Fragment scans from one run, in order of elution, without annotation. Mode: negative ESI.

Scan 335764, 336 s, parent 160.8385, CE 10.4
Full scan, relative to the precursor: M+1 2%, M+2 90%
strong (>30%): 160.838 118.026 114.994
medium (5-30%): 145.884 107.035 102.993

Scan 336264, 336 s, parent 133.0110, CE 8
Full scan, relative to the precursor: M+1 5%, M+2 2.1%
strong (>30%): 115.002 100.925 114.980
medium (5-30%): 116.006

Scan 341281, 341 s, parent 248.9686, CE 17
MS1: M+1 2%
strong (>30%): 248.968
weak (<5%): 111.998 134.044 132.973 106.033 217.978 208.004 188.994 118.062 151.025 210.976 208.991 190.024 162.831 161.024 112.984 178.856

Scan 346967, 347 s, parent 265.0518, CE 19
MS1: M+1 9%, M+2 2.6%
strong (>30%): 111.006
medium (5-30%): 112.009
weak (<5%): 220.980 179.010 107.032 246.994 155.981 200.016 226.989 101.021

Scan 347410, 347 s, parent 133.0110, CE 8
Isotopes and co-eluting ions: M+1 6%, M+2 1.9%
strong (>30%): 133.012
medium (5-30%): 115.002 116.005

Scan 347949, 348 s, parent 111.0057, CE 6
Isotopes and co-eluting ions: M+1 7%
strong (>30%): 111.009

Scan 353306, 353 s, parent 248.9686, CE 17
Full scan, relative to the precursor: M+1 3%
strong (>30%): 248.968
weak (<5%): 112.999 228.981 233.008 133.051 180.018 135.053 190.025 129.101 206.029 161.019 132.976 146.008 115.070 193.995 216.233 229.988 231.999 184.919 192.005 217.988 154.988

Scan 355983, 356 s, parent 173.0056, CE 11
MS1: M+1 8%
strong (>30%): 119.014 101.003
medium (5-30%): 143.014 115.000 116.996 132.994 121.010 114.988 130.050 115.091 103.019 127.015 141.001 133.029 115.991 117.991 110.991 125.010 147.013 101.974 146.987 102.977 103.985 130.949
weak (<5%): 157.015 136.937 113.021 134.996

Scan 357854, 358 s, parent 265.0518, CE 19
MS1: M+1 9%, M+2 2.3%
strong (>30%): 111.006
medium (5-30%): 112.010
weak (<5%): 188.109 113.008 164.989 119.048 178.024

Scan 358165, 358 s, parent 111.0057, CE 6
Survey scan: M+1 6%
strong (>30%): 111.005
medium (5-30%): 111.475

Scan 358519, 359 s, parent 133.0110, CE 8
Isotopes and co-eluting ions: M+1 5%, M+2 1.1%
strong (>30%): 115.000 133.012
medium (5-30%): 105.993 116.004

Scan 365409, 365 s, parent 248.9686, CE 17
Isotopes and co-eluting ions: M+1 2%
strong (>30%): 248.968
medium (5-30%): 137.068 230.998 135.037 134.968 178.992 145.006
weak (<5%): 144.985 158.980 139.994 228.954 180.967 206.995 163.000 141.991 178.089 175.007 229.044 141.001 164.993 160.856 206.044 115.033 120.974 207.030 247.080 126.901 210.173

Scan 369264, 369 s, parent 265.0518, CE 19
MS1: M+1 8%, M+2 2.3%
strong (>30%): 111.006
medium (5-30%): 112.009
weak (<5%): 173.006 216.956 197.023 180.989 113.010

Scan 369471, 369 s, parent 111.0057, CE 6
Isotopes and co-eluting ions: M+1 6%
strong (>30%): 111.005

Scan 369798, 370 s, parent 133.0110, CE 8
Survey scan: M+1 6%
strong (>30%): 133.011 114.999
medium (5-30%): 116.004

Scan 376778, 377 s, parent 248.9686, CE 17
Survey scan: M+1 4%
strong (>30%): 248.969
weak (<5%): 120.018 134.040 102.999 135.009 136.083 149.035 105.017 166.990 229.011 159.996 134.990 232.073 188.984 161.020 123.005 105.124 230.020 104.992 231.083 138.994 119.014 100.995 141.009

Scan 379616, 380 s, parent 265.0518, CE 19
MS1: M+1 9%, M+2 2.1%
strong (>30%): 111.006
weak (<5%): 112.009 105.053 154.996 146.987 101.023 200.998 129.016

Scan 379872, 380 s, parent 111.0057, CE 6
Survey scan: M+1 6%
strong (>30%): 111.006

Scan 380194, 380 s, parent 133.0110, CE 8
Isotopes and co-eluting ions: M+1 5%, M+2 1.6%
strong (>30%): 115.003 133.013

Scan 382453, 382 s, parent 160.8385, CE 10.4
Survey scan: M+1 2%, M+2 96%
strong (>30%): 160.838 118.028 114.995
medium (5-30%): 121.001 132.047

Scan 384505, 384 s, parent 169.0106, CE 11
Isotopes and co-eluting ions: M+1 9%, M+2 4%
strong (>30%): 125.021 134.862 126.025
medium (5-30%): 169.011 124.997 136.860 124.011 107.007
weak (<5%): 153.087 127.029 108.017

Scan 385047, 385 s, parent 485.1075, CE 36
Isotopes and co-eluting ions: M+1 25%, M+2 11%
strong (>30%): 111.006
medium (5-30%): 175.039 136.985 229.030 112.010
weak (<5%): 119.014 176.041 230.037 129.016 203.054 219.042 138.987 134.023 136.958 114.999 246.977 154.994 221.047 215.006

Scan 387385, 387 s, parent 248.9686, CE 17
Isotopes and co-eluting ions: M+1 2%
strong (>30%): 248.967
weak (<5%): 120.046 178.042 125.871 114.012 121.062 182.959 195.000 177.855 144.988 177.819 230.987 152.992 121.036 157.028 182.858 163.868

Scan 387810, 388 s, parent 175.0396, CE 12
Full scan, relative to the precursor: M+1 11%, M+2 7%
strong (>30%): 175.040
medium (5-30%): 119.014 132.993 101.003 134.973 103.020 138.932 116.998 117.033
weak (<5%): 104.014 121.028 131.053 129.907 119.046 115.037 173.023 145.031 136.937 161.009 134.064 118.993 135.005 138.952 131.031

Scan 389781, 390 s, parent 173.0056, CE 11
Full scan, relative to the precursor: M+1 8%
strong (>30%): 119.011 129.036 101.001 132.994 136.857 111.005 145.023 130.007
medium (5-30%): 133.030 143.009 103.018 133.995 131.083

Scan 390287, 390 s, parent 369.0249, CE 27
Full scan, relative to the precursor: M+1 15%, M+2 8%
strong (>30%): 111.006
medium (5-30%): 136.985 229.031 112.009 132.992 175.040 224.926 266.984
weak (<5%): 113.018 192.983 120.973 137.985 138.985 218.986 154.994 138.995 235.989 253.030 208.908 114.038 166.859 299.953 112.963 352.080 195.010 350.981 251.077 106.026

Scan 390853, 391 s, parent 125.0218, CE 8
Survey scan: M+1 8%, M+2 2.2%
strong (>30%): 125.022 124.986

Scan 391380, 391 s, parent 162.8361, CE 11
strong (>30%): 162.835
medium (5-30%): 137.023 125.017 147.891 108.021 121.028 119.011

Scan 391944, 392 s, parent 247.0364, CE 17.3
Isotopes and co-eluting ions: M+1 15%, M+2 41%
strong (>30%): 200.997 114.995 141.865 111.002 182.983 177.016 155.032 176.841 146.023 176.018 175.040 103.018 115.100 112.079 110.062 150.013 160.040 127.074
medium (5-30%): 178.851 206.985 143.017 111.108 206.950 132.998 203.026 111.061 140.988

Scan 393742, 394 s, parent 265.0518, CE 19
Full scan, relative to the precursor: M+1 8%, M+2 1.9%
strong (>30%): 111.006
medium (5-30%): 112.010
weak (<5%): 173.002 112.994 154.998

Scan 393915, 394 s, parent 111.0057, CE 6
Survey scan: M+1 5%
strong (>30%): 111.006

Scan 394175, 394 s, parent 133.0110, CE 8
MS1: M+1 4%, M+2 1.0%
strong (>30%): 133.008 116.004
medium (5-30%): 115.001 107.028

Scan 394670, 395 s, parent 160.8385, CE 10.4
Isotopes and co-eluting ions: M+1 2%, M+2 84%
strong (>30%): 118.026 160.839 134.031 119.033
medium (5-30%): 119.006 117.017

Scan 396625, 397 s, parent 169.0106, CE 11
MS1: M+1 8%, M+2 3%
strong (>30%): 125.021
medium (5-30%): 169.010 134.863 126.991 132.865
weak (<5%): 124.011 136.855

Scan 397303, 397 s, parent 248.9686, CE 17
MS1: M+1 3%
strong (>30%): 248.968
weak (<5%): 119.048 195.005 157.012 140.993 120.045 218.991 221.021 134.016 163.107

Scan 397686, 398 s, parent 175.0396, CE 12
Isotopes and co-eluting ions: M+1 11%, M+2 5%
strong (>30%): 175.040 101.003
medium (5-30%): 119.014 117.002 134.997 143.012 146.027
weak (<5%): 134.976 125.002

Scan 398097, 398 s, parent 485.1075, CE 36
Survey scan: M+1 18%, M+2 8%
strong (>30%): 111.006
medium (5-30%): 175.040 136.985 229.029
weak (<5%): 112.009 173.004 176.041 157.964 219.044 119.011 177.037 101.023 265.054 293.916 230.032 257.998 173.996 127.008 249.072 268.030 248.013 175.012 483.063

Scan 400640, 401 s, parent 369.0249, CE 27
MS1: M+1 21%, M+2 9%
strong (>30%): 111.006
medium (5-30%): 136.986 229.031
weak (<5%): 112.009 132.990 138.984 192.055 120.971 208.909 226.917 329.088 182.046 206.976 108.984 125.018 192.070 216.987 202.840 230.030 176.996 154.995 253.033 225.041 224.924 206.905 181.023 296.004 161.006

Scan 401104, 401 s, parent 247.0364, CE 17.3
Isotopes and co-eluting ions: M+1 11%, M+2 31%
strong (>30%): 188.005 138.019 135.042 149.035 219.028 129.115 157.989 116.028 221.057 133.988 109.026 157.010 203.028 204.973 203.079 215.064 124.038 175.999
medium (5-30%): 228.974 170.005 176.855 187.809 199.987 188.020 207.998 160.049 134.003 174.857

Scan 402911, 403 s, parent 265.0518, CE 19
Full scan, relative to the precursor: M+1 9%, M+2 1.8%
strong (>30%): 111.006
medium (5-30%): 112.009
weak (<5%): 207.080 229.867 150.013

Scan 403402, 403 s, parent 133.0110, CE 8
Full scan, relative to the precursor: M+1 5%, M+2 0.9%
strong (>30%): 133.009 114.999
medium (5-30%): 100.932 101.924 116.006 118.021
weak (<5%): 100.960 100.140

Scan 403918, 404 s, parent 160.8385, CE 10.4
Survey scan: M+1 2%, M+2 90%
strong (>30%): 160.838 118.028
medium (5-30%): 121.026 143.889

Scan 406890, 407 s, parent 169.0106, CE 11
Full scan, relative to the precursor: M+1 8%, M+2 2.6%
strong (>30%): 125.022
medium (5-30%): 107.012 127.024 126.004
weak (<5%): 134.862 102.996 132.861 124.011 108.017 109.063 134.955 126.031

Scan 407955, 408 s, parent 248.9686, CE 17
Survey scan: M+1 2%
strong (>30%): 248.968
medium (5-30%): 158.828
weak (<5%): 207.182 119.015 179.850 209.981 126.965 121.028 210.982 164.006 192.113 132.985 141.866 162.011 233.019

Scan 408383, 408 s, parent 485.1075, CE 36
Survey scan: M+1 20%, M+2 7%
strong (>30%): 111.006
medium (5-30%): 136.984 229.031 175.040 112.008
weak (<5%): 236.032 154.996 415.017 119.017 219.044 145.044 261.123 369.805 171.005 234.995 455.088 108.986 225.107 136.022 316.976 222.992 204.056 146.023 141.017 185.042 288.940 141.063 123.076

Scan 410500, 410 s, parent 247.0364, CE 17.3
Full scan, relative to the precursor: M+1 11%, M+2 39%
strong (>30%): 154.932 228.999 185.079 162.010 187.991 114.023 188.004 129.012 210.966 207.045 113.032 112.083 207.993 217.089
medium (5-30%): 152.050 109.995 142.963 207.847 163.040 176.994 119.016 131.022 182.042

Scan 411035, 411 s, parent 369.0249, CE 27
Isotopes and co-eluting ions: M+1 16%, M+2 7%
strong (>30%): 111.006
medium (5-30%): 136.985 112.009 138.982
weak (<5%): 229.030 226.919 113.010 243.993 198.023 230.041 175.035 144.994 129.095 208.909 137.986 132.993 227.926 166.059 111.991 125.861 190.987 112.981 208.842 203.051 310.991 124.990 225.909 198.998

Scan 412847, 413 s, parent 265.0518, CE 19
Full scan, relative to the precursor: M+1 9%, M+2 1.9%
strong (>30%): 111.006
medium (5-30%): 112.009
weak (<5%): 154.975

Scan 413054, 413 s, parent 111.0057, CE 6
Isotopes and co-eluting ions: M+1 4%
strong (>30%): 111.002

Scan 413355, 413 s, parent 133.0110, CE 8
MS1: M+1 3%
strong (>30%): 115.000 133.014
medium (5-30%): 100.922
weak (<5%): 116.077

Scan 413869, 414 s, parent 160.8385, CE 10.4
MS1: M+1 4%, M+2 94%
strong (>30%): 160.839 118.027
medium (5-30%): 119.079 129.864 145.888 143.864 100.035 133.138 144.985

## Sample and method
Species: Homo sapiens
Mass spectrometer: Agilent 6550 QTOF
Preparation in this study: Chloroform-methanol (2:1) extraction split into aqueous and organic fractions, reconstituted in methanol-water with reserpine internal standard; HILIC and RPLC on Agilent 6550 Q-TOF, positive and negative ionization.
This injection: method: HILIC negative mode; clinical group: unexplained infertility; material: follicular fluid; sample source: Follicular fluid; fertility status: UI
Dataset: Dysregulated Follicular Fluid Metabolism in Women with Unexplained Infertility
